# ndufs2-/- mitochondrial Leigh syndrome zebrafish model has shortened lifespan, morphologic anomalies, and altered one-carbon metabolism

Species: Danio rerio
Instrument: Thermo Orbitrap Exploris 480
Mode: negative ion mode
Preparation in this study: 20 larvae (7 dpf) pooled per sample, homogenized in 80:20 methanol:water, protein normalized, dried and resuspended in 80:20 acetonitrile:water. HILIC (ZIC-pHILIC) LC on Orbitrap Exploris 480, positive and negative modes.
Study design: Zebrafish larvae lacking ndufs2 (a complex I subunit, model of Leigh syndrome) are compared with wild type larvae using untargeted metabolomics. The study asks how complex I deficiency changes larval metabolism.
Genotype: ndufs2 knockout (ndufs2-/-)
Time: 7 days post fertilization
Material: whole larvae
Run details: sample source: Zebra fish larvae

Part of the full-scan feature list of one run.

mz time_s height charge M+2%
320.993 558 2.2e5 - -
88.041 559 1.8e6 - -
673.270 559 7.8e5 1 -
304.037 559 5.7e5 - -
336.131 559 2.0e5 - -
305.033 561 2.0e6 1 -
252.974 561 8.0e5 - -
230.992 561 2.7e5 - -
223.046 561 2.2e5 - -
339.003 561 1.9e5 - -
268.948 561 1.8e5 - -
389.168 561 1.8e5 - -
372.933 561 1.6e5 - -
239.202 561 1.5e5 - -
331.948 561 1.4e5 - -
289.018 562 1.1e6 - -
290.982 562 3.5e5 - -
154.997 562 3.3e5 - -
304.992 562 3.0e5 - -
960.314 562 2.2e5 - -
389.114 562 2.1e5 - -
196.013 562 2.0e5 - -
447.063 562 1.8e5 - -
309.992 564 4.7e5 - -
387.969 564 4.2e5 - -
184.002 564 3.7e5 - -
316.955 564 2.9e5 - -
174.971 564 2.8e5 - -
464.947 564 2.4e5 - -
161.007 564 2.2e5 - -
159.011 564 1.9e5 - -
213.150 564 1.9e5 - -
185.082 564 1.9e5 - -
663.049 564 1.8e5 - -
215.018 564 1.8e5 - -
169.087 564 1.7e5 - -
331.079 565 6.1e5 - -
460.115 565 5.6e5 1 -
706.990 565 4.1e5 - -
700.982 565 3.5e5 - -
